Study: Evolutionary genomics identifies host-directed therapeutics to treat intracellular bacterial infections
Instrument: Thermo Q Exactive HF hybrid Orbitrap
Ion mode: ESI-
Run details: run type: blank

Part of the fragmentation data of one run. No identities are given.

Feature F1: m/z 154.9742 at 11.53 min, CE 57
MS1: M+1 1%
66.995|0.60,
110.984|1.00,
154.974|0.18

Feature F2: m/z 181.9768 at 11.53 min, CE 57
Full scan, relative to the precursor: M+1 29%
92.994|1.00,
93.997|0.36,
111.008|0.17,
136.983|0.58,
137.987|1.00,
181.977|0.49

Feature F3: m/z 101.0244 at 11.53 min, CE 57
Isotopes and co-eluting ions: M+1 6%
63.703|0.91,
70.066|1.00,
70.577|0.85,
75.802|0.88,
97.380|0.86

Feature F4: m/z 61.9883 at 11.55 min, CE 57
61.988|1.00

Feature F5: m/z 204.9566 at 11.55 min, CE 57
156.956|0.06,
158.951|1.00

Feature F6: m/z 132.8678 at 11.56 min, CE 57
85.075|0.05,
110.886|0.06,
112.077|0.05,
132.868|1.00

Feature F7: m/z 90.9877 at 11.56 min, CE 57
59.890|0.65,
63.969|0.92,
64.969|0.73,
65.084|0.70,
67.086|0.67,
68.981|0.78,
71.992|0.79,
78.925|0.92,
81.031|0.81,
82.019|0.75,
83.961|1.00,
87.926|0.83,
89.022|0.90

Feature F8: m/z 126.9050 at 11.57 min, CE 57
66.012|0.01,
70.992|0.02,
82.990|0.03,
98.984|0.02,
121.880|0.02,
126.905|1.00

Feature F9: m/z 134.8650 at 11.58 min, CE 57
62.923|0.05,
66.257|0.06,
90.998|0.08,
93.744|0.05,
134.866|1.00

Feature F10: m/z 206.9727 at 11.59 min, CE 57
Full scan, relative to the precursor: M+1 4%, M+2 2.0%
75.003|0.28,
94.993|0.05,
118.993|0.63,
162.983|1.00,
206.973|0.40

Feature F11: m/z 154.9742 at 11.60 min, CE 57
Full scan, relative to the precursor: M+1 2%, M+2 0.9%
66.995|0.65,
110.984|1.00,
154.974|0.18

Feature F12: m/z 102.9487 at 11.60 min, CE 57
57.035|0.86,
71.948|0.66,
83.997|0.56,
87.925|1.00

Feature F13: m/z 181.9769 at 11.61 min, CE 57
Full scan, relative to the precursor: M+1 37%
92.994|0.61,
93.997|0.37,
104.922|0.10,
136.983|0.36,
137.987|1.00,
157.032|0.09,
181.976|0.29

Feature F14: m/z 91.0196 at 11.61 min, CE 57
67.414|0.92,
74.389|1.00

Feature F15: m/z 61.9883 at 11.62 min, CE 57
61.988|1.00

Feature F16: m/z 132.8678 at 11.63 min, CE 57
58.271|0.06,
82.821|0.06,
132.868|1.00

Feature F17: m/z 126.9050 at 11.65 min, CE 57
82.989|0.05,
90.024|0.01,
98.984|0.01,
126.905|1.00

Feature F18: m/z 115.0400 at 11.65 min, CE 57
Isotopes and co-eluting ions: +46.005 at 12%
51.271|0.87,
54.318|1.00,
66.387|0.81,
68.241|0.86,
84.798|0.95,
95.661|0.86

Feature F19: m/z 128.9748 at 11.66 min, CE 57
84.985|1.00,
128.975|0.09

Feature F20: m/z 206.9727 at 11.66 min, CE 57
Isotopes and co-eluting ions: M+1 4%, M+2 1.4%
75.003|0.42,
94.993|0.05,
118.993|0.78,
162.983|1.00,
206.973|0.44

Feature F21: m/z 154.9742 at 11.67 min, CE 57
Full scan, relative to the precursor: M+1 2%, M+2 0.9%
66.994|0.64,
110.984|1.00,
154.974|0.16

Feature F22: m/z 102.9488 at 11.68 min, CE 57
59.014|0.81,
87.925|1.00,
100.864|0.50

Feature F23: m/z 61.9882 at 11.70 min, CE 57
61.988|1.00

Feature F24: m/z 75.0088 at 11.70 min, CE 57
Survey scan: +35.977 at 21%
74.229|0.05,
75.009|1.00

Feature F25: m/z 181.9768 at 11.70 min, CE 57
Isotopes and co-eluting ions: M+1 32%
92.994|0.59,
93.997|0.30,
136.983|0.42,
137.987|1.00,
158.192|0.09,
181.977|0.31

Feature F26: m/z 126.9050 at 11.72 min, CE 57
82.989|0.05,
98.984|0.02,
126.905|1.00

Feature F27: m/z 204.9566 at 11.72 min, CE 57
158.951|1.00,
204.956|0.06

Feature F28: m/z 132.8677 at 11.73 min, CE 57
73.336|0.05,
77.305|0.06,
89.099|0.05,
132.868|1.00

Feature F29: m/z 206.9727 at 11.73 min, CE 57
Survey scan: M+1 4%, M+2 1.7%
75.003|0.31,
94.993|0.05,
118.993|0.70,
162.983|1.00,
206.973|0.47

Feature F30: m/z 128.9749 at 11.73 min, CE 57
84.985|1.00,
128.975|0.10

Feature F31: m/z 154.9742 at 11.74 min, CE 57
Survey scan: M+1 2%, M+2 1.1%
66.994|0.64,
110.984|1.00,
154.974|0.18

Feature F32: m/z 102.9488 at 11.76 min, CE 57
57.034|0.45,
69.079|0.34,
87.925|1.00

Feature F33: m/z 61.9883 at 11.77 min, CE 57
61.988|1.00

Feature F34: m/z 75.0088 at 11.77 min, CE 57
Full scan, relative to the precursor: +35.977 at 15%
62.235|0.08,
75.009|1.00

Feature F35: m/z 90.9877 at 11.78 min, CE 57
50.841|0.84,
54.994|1.00,
55.263|0.84

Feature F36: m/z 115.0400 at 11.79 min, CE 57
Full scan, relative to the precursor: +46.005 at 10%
65.115|0.64,
69.622|0.65,
71.050|1.00,
71.626|0.57,
89.170|0.64,
92.680|0.63,
104.918|0.64

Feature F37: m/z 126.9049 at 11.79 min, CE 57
72.905|0.01,
82.989|0.04,
84.926|0.01,
98.985|0.02,
126.905|1.00

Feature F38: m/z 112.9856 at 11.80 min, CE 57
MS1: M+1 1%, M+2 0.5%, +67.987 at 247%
68.996|1.00

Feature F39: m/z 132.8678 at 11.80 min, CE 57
54.706|0.05,
102.557|0.05,
104.009|0.04,
108.309|0.04,
132.868|1.00

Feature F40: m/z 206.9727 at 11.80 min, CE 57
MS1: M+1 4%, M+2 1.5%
75.003|0.34,
94.993|0.06,
118.993|0.65,
162.983|1.00,
206.973|0.46

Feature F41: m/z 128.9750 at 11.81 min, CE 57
84.985|1.00,
103.996|0.04,
128.975|0.09

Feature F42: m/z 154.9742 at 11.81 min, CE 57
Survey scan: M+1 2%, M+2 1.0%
66.994|0.56,
110.984|1.00,
154.974|0.14

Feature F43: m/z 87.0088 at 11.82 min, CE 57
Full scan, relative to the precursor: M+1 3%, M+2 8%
82.373|0.40,
87.009|1.00

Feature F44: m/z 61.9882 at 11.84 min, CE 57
61.988|1.00

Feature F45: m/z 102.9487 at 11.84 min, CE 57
57.035|0.95,
59.014|0.54,
87.926|1.00

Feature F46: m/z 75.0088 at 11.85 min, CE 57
54.308|0.06,
61.290|0.06,
62.283|0.07,
66.504|0.06,
67.409|0.05,
75.009|1.00

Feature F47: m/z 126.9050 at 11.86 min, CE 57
59.069|0.01,
82.990|0.04,
98.943|0.01,
98.985|0.02,
126.905|1.00

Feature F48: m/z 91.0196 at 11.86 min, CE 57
78.900|1.00,
80.106|0.97

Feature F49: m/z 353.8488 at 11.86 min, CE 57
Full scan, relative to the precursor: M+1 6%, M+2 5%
61.988|1.00,
93.996|0.24,
163.928|0.50,
207.919|0.40

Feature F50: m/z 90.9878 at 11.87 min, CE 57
71.004|0.94,
83.011|1.00

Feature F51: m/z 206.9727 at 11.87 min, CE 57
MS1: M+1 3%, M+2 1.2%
75.003|0.32,
94.993|0.05,
118.993|0.73,
162.983|1.00,
206.973|0.45

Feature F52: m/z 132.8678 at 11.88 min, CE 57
56.004|0.05,
65.884|0.05,
109.073|0.06,
132.868|1.00

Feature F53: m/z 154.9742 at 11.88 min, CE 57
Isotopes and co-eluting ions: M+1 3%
66.994|0.61,
110.984|1.00,
154.974|0.19

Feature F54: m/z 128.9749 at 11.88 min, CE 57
84.985|1.00,
98.984|0.06,
128.975|0.07

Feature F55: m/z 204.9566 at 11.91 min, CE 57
158.951|1.00,
204.957|0.05

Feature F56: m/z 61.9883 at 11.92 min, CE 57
61.988|1.00

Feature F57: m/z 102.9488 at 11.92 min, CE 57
57.034|1.00,
77.028|0.41,
87.925|0.67,
94.112|0.45

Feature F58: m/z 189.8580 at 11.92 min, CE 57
61.988|0.34,
101.952|0.09,
143.865|1.00,
161.876|0.47,
163.809|0.05,
189.858|0.12

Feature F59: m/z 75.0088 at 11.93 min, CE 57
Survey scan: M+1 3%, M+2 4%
56.909|0.08,
58.630|0.07,
65.568|0.06,
75.009|1.00

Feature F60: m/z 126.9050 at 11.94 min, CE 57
82.990|0.02,
126.905|1.00

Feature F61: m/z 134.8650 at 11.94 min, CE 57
67.610|0.04,
68.637|0.04,
92.704|0.04,
100.917|0.04,
105.920|0.03,
121.350|0.04,
134.865|1.00

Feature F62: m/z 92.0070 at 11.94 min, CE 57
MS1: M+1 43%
74.544|0.91,
86.598|1.00

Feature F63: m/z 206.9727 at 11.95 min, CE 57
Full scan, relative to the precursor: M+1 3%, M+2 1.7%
61.988|0.04,
75.003|0.33,
94.993|0.05,
118.993|0.70,
162.983|1.00,
206.973|0.45

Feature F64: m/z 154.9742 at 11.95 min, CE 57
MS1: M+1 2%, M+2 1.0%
66.994|0.60,
110.984|1.00,
154.974|0.17

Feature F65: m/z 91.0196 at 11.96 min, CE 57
52.933|0.76,
56.936|0.93,
57.057|0.93,
58.969|0.76,
61.999|0.95,
67.058|1.00,
69.020|0.95,
70.022|0.76,
80.926|0.78,
83.989|0.82,
84.933|0.91,
85.913|0.90,
87.888|0.99,
88.039|0.82

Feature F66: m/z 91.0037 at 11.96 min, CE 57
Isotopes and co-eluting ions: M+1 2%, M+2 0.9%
74.946|1.00

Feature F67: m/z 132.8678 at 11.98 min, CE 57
52.789|0.04,
53.380|0.04,
88.051|0.04,
128.081|0.05,
132.868|1.00

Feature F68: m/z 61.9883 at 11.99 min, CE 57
61.988|1.00

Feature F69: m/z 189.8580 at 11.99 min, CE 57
61.988|0.33,
101.952|0.13,
102.949|0.10,
103.089|0.06,
109.095|0.06,
143.865|1.00,
161.876|0.66,
189.858|0.19

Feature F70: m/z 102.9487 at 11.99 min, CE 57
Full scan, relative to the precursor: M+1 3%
53.037|0.54,
55.912|0.50,
57.034|0.53,
87.925|1.00

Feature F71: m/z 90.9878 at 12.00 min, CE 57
51.801|1.00,
61.529|0.99

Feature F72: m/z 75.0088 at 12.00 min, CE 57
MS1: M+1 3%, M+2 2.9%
51.028|0.05,
72.993|0.08,
75.009|1.00

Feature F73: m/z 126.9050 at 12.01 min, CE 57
82.989|0.03,
103.004|0.01,
122.894|0.01,
126.905|1.00

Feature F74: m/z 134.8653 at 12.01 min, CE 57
67.867|0.04,
74.640|0.04,
86.034|0.05,
90.826|0.04,
108.228|0.04,
134.865|1.00

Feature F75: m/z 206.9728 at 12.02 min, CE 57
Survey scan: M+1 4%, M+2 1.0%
75.003|0.33,
94.993|0.05,
118.993|0.65,
162.983|1.00,
206.973|0.46

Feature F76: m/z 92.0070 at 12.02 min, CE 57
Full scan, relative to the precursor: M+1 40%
64.185|0.97,
66.091|1.00,
66.771|0.92,
69.466|0.89,
73.129|0.92
